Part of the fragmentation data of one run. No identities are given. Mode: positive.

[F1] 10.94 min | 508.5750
>40%: 441.2994 508.5790
10-40%: 226.9480 256.2659 442.3051 505.3640 506.5498
<10%: 241.1370 257.2677 270.3290 284.2920 346.7927 393.3492 478.7067

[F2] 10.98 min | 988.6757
>40%: 441.2981
10-40%: 194.0532 226.9519 442.3011 443.3054 569.3815 570.3827 591.3758 604.4498 620.3032 635.3496 670.8201 840.7607 985.7154

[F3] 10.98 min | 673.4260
>40%: 376.2474
10-40%: 158.9641 226.9614 275.1679 374.2265 377.2496 434.2582 604.4581 671.4938 671.5523 673.4279
<10%: 346.2817 348.2549 422.2810

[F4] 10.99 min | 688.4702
>40%: 374.2298 434.2522 688.4759
10-40%: 330.2391 375.2343 435.2554 685.4273 686.4401
<10%: 158.9656 226.9534 296.0147 331.2484 376.2374 436.2607

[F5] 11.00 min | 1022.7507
>40%: 376.2462 604.4548
10-40%: 226.9518 362.9296 377.2507 434.2631 438.5104 605.4561 606.4608
<10%: 158.9614 439.4945 594.8103 634.8599 702.8647

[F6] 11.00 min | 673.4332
>40%: 376.2451 422.2888
10-40%: 169.0481 226.9516 295.0464 360.2510 374.2331 377.2474 379.2885 430.9193 434.2527 604.4602 605.4600 673.4269

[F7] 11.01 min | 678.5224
>40%: 422.2867
10-40%: 423.2892 678.5253
<10%: 226.9498 420.2301 424.2921 434.2562 441.2955 675.4663 676.4712

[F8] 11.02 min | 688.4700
>40%: 374.2306 434.2509
10-40%: 226.9515 330.2454 352.2460 375.2376 435.2536 685.4351 686.4317 688.4695
<10%: 158.9647 376.2365 436.2560 479.2952

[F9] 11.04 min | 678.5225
>40%: 422.2861
10-40%: 423.2890 678.5233
<10%: 226.9516 252.1958 263.1231 404.2754 420.2321 424.2870 434.2550 676.4741

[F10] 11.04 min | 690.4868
>40%: 434.2469
10-40%: 374.2270 435.2506 437.2607 687.4330 688.4844 690.4857
<10%: 158.9627 226.9473 252.8610 291.2512 292.1903 420.8653 687.3842

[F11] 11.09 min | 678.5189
>40%: 422.2880
10-40%: 226.9501 420.2369 423.2909 675.4747 676.4907 678.5247
<10%: 330.2480 336.9255 376.2432 424.2979 434.2458 441.3132 478.3838

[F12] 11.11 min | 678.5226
>40%: 422.2884 423.2885
10-40%: 200.9565 226.9522 424.2961 505.3524 675.4691 676.5142 678.5266
<10%: 107.9694 172.0946 252.1941 264.1330 575.7276

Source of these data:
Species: Cyanobacteria
Instrument: maXis
Preparation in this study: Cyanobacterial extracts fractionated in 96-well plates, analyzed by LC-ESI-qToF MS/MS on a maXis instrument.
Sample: method: LC-ESI-qToF MS/MS, maXis
Study: Cyanobacteria
